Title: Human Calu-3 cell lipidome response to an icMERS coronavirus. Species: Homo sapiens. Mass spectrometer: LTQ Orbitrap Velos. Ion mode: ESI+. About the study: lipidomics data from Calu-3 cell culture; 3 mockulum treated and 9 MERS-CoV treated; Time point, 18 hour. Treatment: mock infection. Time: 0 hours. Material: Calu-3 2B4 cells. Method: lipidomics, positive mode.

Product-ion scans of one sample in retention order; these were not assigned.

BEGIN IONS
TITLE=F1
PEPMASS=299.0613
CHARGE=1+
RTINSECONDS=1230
86.0399 3
123.0347 9
147.0364 4
155.1795 6
162.1844 3
163.1384 10
169.1558 8
173.1124 4
176.0874 5
199.1089 17
201.0986 6
212.1993 8
220.1955 3
224.1358 4
225.2333 15
236.1527 6
239.2117 22
240.2862 7
241.2327 4
249.2110 3
253.2645 11
257.2754 11
264.3128 5
267.3257 8
271.3133 13
280.3478 37
281.2542 100
283.1780 38
END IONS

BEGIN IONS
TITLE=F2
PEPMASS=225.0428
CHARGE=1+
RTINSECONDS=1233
71.0997 3
81.0676 4
95.1257 8
99.0251 8
109.0421 6
110.1068 2
111.1045 5
113.1220 5
123.1558 16
124.1245 5
137.1728 4
140.1847 3
141.1640 5
143.0413 5
151.1163 8
154.1703 3
161.0776 7
164.0452 3
165.1022 7
179.1799 20
182.1887 8
183.1448 9
184.0011 24
189.1707 12
197.1540 8
207.1755 100
208.8914 50
211.1487 8
END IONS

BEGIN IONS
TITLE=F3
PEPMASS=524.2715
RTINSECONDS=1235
104.1069 4
167.9799 14
184.0733 12
185.0767 4
186.0783 3
421.2085 5
463.2199 74
481.2314 3
506.3517 2
524.2723 100
END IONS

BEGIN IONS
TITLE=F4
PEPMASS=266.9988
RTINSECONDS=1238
85.0991 10
95.0976 5
97.0057 7
99.0719 2
109.1266 8
111.0632 3
123.1246 7
125.1065 3
137.0421 18
139.1656 2
141.0111 7
151.0235 14
153.0858 2
155.1011 6
165.1205 13
167.0953 2
169.1396 14
179.1553 5
183.0424 12
193.2307 5
197.1421 4
207.0798 5
209.2673 3
211.1729 5
221.1987 17
231.1409 14
231.9869 3
249.2014 100
END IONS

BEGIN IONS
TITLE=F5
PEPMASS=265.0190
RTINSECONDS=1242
95.0065 6
97.1176 7
109.0549 8
121.0508 7
123.0646 11
125.1426 4
135.1133 6
137.0786 7
145.1496 4
151.1241 5
163.1145 13
165.0729 10
169.1666 6
177.0671 9
181.0265 6
183.1421 6
191.1652 7
205.1307 10
206.1576 42
207.1093 27
219.1515 7
221.1369 5
222.1873 5
223.1488 5
229.2664 13
246.2700 22
247.1895 100
248.2126 5
END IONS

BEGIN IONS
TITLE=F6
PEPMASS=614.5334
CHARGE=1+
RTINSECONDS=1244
140.1098 5
348.3094 4
363.3337 2
389.3226 3
460.4026 13
461.5605 3
475.4426 33
476.5052 5
501.4605 12
502.4510 100
503.4356 20
596.4003 3
597.5630 11
END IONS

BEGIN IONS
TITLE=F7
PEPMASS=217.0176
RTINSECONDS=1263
98.1218 4
111.0616 2
114.0488 4
121.1087 7
133.1546 3
135.1182 6
147.0738 3
155.1319 17
157.1080 100
158.0192 20
161.1146 10
172.9723 49
173.8509 13
175.0851 4
176.0358 10
189.2451 4
193.9631 3
198.1872 4
199.1158 42
200.1168 5
END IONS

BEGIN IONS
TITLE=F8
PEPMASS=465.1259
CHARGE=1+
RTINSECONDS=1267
128.9535 3
171.1380 100
172.1414 27
END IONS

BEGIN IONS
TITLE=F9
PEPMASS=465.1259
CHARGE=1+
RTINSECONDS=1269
171.0650 100
172.0737 24
271.2622 3
283.0956 3
405.4456 3
421.3085 3
446.3294 8
447.3282 45
448.3412 21
END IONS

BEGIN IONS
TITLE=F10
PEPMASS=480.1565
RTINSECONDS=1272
104.0409 32
124.8985 5
180.9332 22
184.0816 11
239.2012 3
240.0600 32
339.3305 39
362.3254 2
417.5117 2
419.2539 9
420.4036 3
421.3116 4
422.2423 4
443.4368 2
444.4784 3
461.4592 18
462.3795 100
463.3800 23
472.0878 2
END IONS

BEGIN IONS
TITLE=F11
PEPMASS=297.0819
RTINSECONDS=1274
95.0445 3
108.9155 3
123.0634 3
141.0539 4
149.0776 5
151.0418 4
165.1592 3
175.1201 3
177.1064 3
181.1461 3
183.1688 4
184.1462 2
185.2003 3
193.1891 4
195.1758 4
205.1267 5
219.0865 14
221.1923 2
237.1197 5
241.1452 3
251.2946 4
261.1818 22
262.2695 2
278.0615 3
279.2583 79
280.2044 33
280.9839 100
282.1228 3
END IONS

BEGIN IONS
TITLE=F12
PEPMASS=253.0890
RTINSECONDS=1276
59.0257 17
69.0424 5
81.0681 16
82.9696 7
95.0788 23
97.0966 18
109.1118 14
111.0397 9
123.0638 20
129.0501 8
137.1006 19
138.0474 7
141.1093 6
165.1413 12
178.1648 7
179.2007 13
189.2048 7
193.0108 31
195.0087 50
196.1468 16
197.0879 23
207.0956 27
210.9501 52
217.1509 15
225.1773 6
234.1741 9
235.1177 100
236.0808 13
END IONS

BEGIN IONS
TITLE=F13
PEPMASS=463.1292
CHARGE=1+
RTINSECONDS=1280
128.9534 8
145.9989 5
170.8192 3
176.9927 5
178.9973 5
401.2412 6
405.3314 8
418.2393 7
419.2480 100
420.2556 41
END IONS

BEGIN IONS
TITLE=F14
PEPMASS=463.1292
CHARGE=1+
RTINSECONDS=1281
153.0509 2
245.1586 2
255.0953 4
291.2859 3
305.1935 4
307.3386 2
345.3212 2
349.3928 3
361.4244 3
375.3865 4
376.2670 3
378.4495 2
387.4032 6
399.3666 4
400.3033 3
401.3762 42
402.3753 16
403.3452 12
404.7285 3
405.4487 12
418.3320 11
419.3747 100
420.4071 19
421.7459 2
427.4997 5
434.2138 3
445.4857 60
446.3465 27
END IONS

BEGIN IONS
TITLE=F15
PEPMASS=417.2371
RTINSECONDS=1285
176.9875 100
191.1466 7
207.1836 7
219.1684 5
230.9924 6
255.2633 7
283.2706 32
284.3526 11
303.2326 4
307.3018 4
319.3595 7
329.3265 5
333.0951 8
335.2715 6
337.4054 17
341.3701 4
354.4155 46
355.0948 8
357.3674 9
358.4346 4
359.3992 8
361.2557 9
373.3533 5
375.4307 6
376.2248 5
389.4292 5
399.2918 63
400.2922 38
END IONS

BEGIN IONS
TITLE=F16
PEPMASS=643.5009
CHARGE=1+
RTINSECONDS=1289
377.2539 5
378.2622 2
402.2628 1
445.3161 27
475.3137 4
489.3787 12
501.3780 3
514.3873 1
531.3763 45
557.4405 14
571.4564 1
587.4356 1
643.5016 100
END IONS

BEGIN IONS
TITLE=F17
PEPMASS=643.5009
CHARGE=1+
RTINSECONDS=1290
377.3495 2
378.2276 4
445.3299 19
475.3988 5
482.3351 4
489.4013 5
501.4144 5
531.3728 100
557.5027 19
583.2372 3
613.4715 2
625.4774 2
END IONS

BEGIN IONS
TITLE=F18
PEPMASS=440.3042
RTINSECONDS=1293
284.3157 8
285.3281 7
286.3359 14
397.3153 7
420.3966 5
421.4106 15
422.3783 100
END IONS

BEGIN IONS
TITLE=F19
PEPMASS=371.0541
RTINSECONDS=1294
116.9680 10
159.0153 2
195.0362 100
266.9989 3
268.9500 8
285.0102 5
310.9969 9
329.0076 10
353.0438 4
355.0698 8
371.0555 6
END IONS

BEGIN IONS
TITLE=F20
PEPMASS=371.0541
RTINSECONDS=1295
128.9951 4
147.0391 6
195.0364 7
241.2168 2
248.1684 5
249.1973 3
259.1391 9
268.2369 5
269.0721 2
295.0490 4
310.9910 5
315.1727 3
328.9847 39
352.3477 7
353.1841 19
354.1740 4
355.0841 100
362.3201 3
END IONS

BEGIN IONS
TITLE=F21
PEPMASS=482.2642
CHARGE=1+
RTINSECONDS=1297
104.1070 33
167.9800 38
184.0735 7
421.2093 100
439.2199 5
482.2625 62
END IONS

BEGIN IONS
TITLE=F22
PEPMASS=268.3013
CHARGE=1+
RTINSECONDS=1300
84.0237 6
97.1329 23
109.0742 18
110.0858 5
128.1212 6
138.0959 7
139.1288 12
142.0541 7
151.0971 6
156.0299 5
165.1852 11
170.1784 14
184.2066 38
186.9495 28
205.2309 6
208.1601 16
209.2261 9
210.2178 8
211.1359 5
212.2290 14
215.2655 7
222.0937 6
225.2462 6
226.1656 20
233.2585 31
250.2129 100
251.2119 81
251.9590 5
END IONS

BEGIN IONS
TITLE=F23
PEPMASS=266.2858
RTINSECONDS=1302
84.9335 5
86.0119 5
95.1171 12
109.1367 16
110.0919 6
113.1186 5
123.0800 10
123.8730 5
125.0609 4
135.9088 9
138.0519 14
142.1843 4
166.0118 4
192.1403 8
193.1690 4
197.1141 9
206.1043 12
207.2372 25
208.1070 10
209.1986 7
221.2690 9
223.0797 5
230.2750 6
236.8752 5
238.2809 6
248.2604 100
249.2042 34
250.1065 7
END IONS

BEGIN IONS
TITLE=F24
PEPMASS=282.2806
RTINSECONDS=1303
95.0931 4
97.0446 3
109.0952 3
123.0878 4
124.1187 4
125.0322 4
128.1472 4
137.1377 5
138.1143 3
142.0736 5
149.0667 3
152.1547 4
155.1467 4
156.0773 4
163.1241 8
184.1867 8
191.1737 4
197.1501 3
198.0861 9
208.2131 5
212.1718 4
226.2512 5
236.2962 21
240.2491 4
246.1610 8
247.2319 68
264.2195 45
265.1985 100
END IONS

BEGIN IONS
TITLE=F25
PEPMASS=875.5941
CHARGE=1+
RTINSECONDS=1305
284.1995 2
395.3451 2
420.3231 12
438.2898 100
482.4550 2
483.3336 2
487.2932 2
591.3773 2
594.1815 2
620.1260 2
689.9207 16
690.7214 78
733.4796 3
788.4675 4
790.2833 2
791.3625 3
795.5096 2
814.7437 5
815.5093 4
817.4620 2
822.5588 3
831.6003 6
832.5170 4
839.7469 2
840.4244 3
857.5834 8
860.3040 5
875.6063 10
END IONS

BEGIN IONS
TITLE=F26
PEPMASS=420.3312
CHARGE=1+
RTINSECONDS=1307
171.0981 86
266.2892 27
403.2957 100
END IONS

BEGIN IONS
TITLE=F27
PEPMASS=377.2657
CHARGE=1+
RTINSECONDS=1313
89.0509 16
133.0080 22
151.0165 8
177.1422 12
189.1711 6
195.0974 83
205.2601 7
249.1983 6
251.0467 34
257.2008 6
263.3033 6
271.2423 28
279.3232 7
289.2924 7
293.1248 23
302.2656 10
317.2932 14
319.1253 11
321.3477 10
331.3743 6
332.3329 7
333.2318 8
336.3009 6
341.3148 16
345.1761 9
349.3396 9
359.3280 100
360.3471 9
END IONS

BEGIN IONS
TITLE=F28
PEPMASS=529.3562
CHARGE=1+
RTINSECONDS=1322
121.9424 28
408.2952 100
447.2537 2
470.3379 2
511.3354 5
520.5417 20
END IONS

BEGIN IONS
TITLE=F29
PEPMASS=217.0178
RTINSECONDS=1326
84.9776 3
97.1336 3
101.1070 4
111.0958 9
114.9912 3
147.0859 4
155.1458 26
157.0601 100
158.0045 4
160.0920 4
161.1465 8
173.0766 32
174.0272 3
175.0613 3
175.9924 24
181.2290 10
185.1314 2
189.2175 24
198.2117 4
199.1421 38
200.0810 2
END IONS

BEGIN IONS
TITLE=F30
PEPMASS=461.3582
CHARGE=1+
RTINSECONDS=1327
104.9934 6
114.9141 6
128.9532 14
275.6982 5
324.3571 6
348.2753 6
380.7425 7
419.2503 36
430.3298 7
443.3495 8
444.3540 8
461.3622 100
END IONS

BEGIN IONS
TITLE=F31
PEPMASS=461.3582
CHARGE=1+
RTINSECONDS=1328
138.1223 3
151.9681 3
294.2681 3
348.8913 14
361.4451 6
373.3753 7
374.4019 10
377.2864 26
378.0408 3
378.7834 4
380.1096 4
389.3859 7
401.3860 17
402.4488 10
403.4394 3
404.3075 6
405.3857 5
406.4323 5
417.2870 8
419.1005 18
426.3509 9
427.3971 18
440.3708 3
445.2391 100
445.8820 3
446.4907 6
453.8326 10
454.4681 4
END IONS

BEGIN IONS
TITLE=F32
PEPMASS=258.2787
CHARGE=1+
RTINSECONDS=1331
107.1168 2
110.9973 6
125.0802 4
151.0779 6
152.1103 4
156.9917 10
161.0495 2
167.1078 3
177.9468 3
192.1506 3
198.0277 14
199.0127 5
203.2068 3
212.2352 6
213.9248 5
217.0093 8
240.2184 72
241.2307 100
END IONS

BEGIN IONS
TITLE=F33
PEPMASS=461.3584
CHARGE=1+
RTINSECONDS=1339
94.9935 3
124.9999 3
128.9538 10
163.1358 3
184.0728 5
185.9439 4
285.9866 4
301.9568 4
332.8493 4
373.3458 19
399.3588 9
401.3654 3
418.2414 24
443.3518 24
457.3205 4
461.3616 100
END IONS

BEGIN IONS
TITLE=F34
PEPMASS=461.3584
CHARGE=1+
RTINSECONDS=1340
141.0017 12
279.3245 5
289.3181 9
303.2153 4
307.2979 10
322.4010 4
347.2951 7
348.3456 11
349.4084 9
359.9474 10
363.2986 5
373.3704 46
377.1675 5
399.3967 18
400.3773 9
401.3454 20
402.2272 6
403.1218 8
405.4519 9
418.4432 33
419.4599 10
425.4979 11
429.5118 5
432.4674 4
433.3719 6
443.3648 100
444.3759 33
453.0431 9
END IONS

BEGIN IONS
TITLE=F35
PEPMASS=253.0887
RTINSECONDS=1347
59.0540 16
69.0823 6
71.0354 18
81.0899 19
83.0215 7
95.1036 31
97.0808 21
109.0205 24
111.0722 11
122.9993 32
137.0682 12
139.0498 4
151.1162 9
155.1166 5
165.0921 5
169.0465 9
175.2217 8
178.1987 10
179.1838 9
192.9656 51
194.9841 58
196.1747 17
197.0394 7
207.0167 11
211.0345 66
217.1232 18
235.1318 100
236.1787 12
END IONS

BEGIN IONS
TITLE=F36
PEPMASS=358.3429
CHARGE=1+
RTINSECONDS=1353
92.0207 35
128.9044 37
128.9544 48
131.8785 35
254.2845 43
297.3004 41
299.0504 36
317.3080 41
330.8271 40
340.3567 100
END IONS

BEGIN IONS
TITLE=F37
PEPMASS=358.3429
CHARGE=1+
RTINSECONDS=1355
109.1384 6
198.0597 6
199.1118 6
205.1130 14
209.8758 8
212.1923 8
233.2496 6
240.1870 10
246.2521 10
256.1187 6
272.0261 7
273.1021 19
275.1944 9
295.1821 8
296.1760 9
297.2773 14
298.2876 16
299.0350 9
300.1254 25
301.2042 7
311.2513 8
313.2027 12
316.3416 13
317.0986 9
323.1681 30
327.2278 7
340.3722 100
341.2856 65
END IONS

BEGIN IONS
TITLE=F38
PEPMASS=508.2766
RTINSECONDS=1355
104.1070 100
125.0002 5
128.9538 2
167.9801 30
184.0736 26
447.2254 77
465.2356 3
508.2781 29
END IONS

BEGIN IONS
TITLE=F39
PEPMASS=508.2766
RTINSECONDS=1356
103.9550 4
167.8810 8
421.3402 9
423.1786 3
447.2371 100
448.3728 10
449.3385 3
489.4673 5
490.4014 17
491.3517 7
END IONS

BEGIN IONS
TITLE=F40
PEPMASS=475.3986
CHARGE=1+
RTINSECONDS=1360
209.1225 5
321.3153 26
363.3329 100
364.2896 8
376.2997 4
403.4331 8
419.3712 8
457.4745 5
460.4651 16
461.4791 3
END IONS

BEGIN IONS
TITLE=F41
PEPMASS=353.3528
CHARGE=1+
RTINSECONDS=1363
95.0317 5
109.1253 4
137.1467 5
151.1650 7
167.0436 3
169.9976 2
179.0950 3
181.0893 3
191.1921 3
193.1769 5
195.1789 3
207.1996 2
213.2542 2
265.2068 6
275.2133 2
277.2058 3
279.2851 4
287.2523 2
291.3344 3
293.1983 7
297.2441 12
307.2752 7
308.3395 10
317.3593 9
318.2804 4
335.3135 100
336.3132 30
END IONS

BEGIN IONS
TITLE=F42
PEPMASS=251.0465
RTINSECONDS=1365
95.1028 4
99.0150 2
109.1254 6
116.9544 6
123.0673 11
139.1478 7
149.0059 5
152.9393 3
155.1218 3
163.1243 4
167.1663 6
169.1590 2
175.0693 16
177.1801 6
181.2217 6
192.1905 6
193.2362 17
194.2242 4
205.2440 6
207.1959 3
209.1547 7
215.2163 11
221.0467 4
223.0583 4
232.1303 5
233.2035 100
234.1756 6
END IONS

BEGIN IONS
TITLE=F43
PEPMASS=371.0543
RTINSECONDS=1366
87.9798 20
106.1084 100
107.0739 4
129.0751 10
147.1105 6
155.1380 6
183.1956 9
195.0277 14
221.2233 5
227.2466 4
241.2473 13
259.2973 25
283.2264 7
287.0251 5
289.1486 4
295.1214 7
297.3254 5
309.3273 60
310.3597 20
311.2238 17
313.2415 8
315.3010 7
325.2571 9
329.0478 58
343.3596 5
352.3935 34
353.2661 53
355.1240 28
END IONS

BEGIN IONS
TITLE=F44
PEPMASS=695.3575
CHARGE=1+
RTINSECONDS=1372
184.0111 33
282.0714 14
331.2726 9
335.3656 12
377.1680 16
423.4449 9
522.3295 15
535.4765 11
538.0074 9
570.6635 9
606.5092 14
607.5475 8
610.1848 20
611.1843 14
615.5757 10
618.5269 16
634.9044 37
635.9520 16
637.5648 27
639.2304 32
647.4490 21
649.1308 10
651.1611 16
659.7314 14
663.6542 10
677.2955 100
678.3724 81
679.0493 10
END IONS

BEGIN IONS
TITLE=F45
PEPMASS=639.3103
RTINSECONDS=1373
394.0896 4
395.0910 3
526.1838 10
527.1863 21
582.2463 21
583.2488 100
639.3120 26
END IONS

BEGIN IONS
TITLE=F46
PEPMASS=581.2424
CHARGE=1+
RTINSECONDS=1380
147.1170 5
239.0470 6
295.1100 3
337.0240 28
393.0867 42
469.1176 23
525.1799 100
581.2430 100
END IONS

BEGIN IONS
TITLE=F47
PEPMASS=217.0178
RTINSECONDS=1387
110.9539 5
114.0961 10
115.0503 4
129.0226 2
147.1063 2
154.9745 26
157.0654 100
157.9538 4
160.9693 3
173.0908 25
175.1459 9
176.0045 9
189.1061 7
199.1167 51
END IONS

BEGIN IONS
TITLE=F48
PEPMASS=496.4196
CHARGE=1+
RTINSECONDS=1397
97.1011 2
104.1069 100
117.0910 2
125.0000 5
133.0860 50
167.9801 3
177.1123 14
184.0734 36
195.1229 3
239.1492 3
283.1753 7
435.2241 5
END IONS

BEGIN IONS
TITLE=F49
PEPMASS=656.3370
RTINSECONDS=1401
209.1203 7
265.1518 8
267.0173 8
371.2789 14
439.5043 11
447.3699 10
465.1348 7
515.5318 38
544.0456 19
546.5251 18
568.4669 9
571.4591 57
593.3713 8
595.8118 15
596.6571 22
597.6718 29
598.5609 18
600.8702 11
603.3434 8
611.6966 10
620.2849 8
621.1035 8
621.7629 10
624.7396 13
630.2100 7
637.2045 8
638.5059 58
639.4571 100
END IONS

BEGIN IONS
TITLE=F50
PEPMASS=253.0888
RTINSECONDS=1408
95.1037 2
97.1305 4
98.0322 2
103.0880 2
109.1164 5
110.0832 2
111.0610 2
113.0258 2
124.8691 4
137.1546 4
138.1326 2
141.1649 6
154.1819 2
168.9543 15
175.0772 8
183.1867 2
191.1296 2
193.0139 37
195.0302 56
196.1800 16
197.1834 10
211.0303 46
212.1513 3
217.1799 19
235.2234 100
236.2869 16
END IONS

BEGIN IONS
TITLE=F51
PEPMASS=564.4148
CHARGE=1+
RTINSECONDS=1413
364.3470 3
480.4133 100
481.3929 14
508.4303 41
509.4481 11
546.4377 7
547.4050 12
END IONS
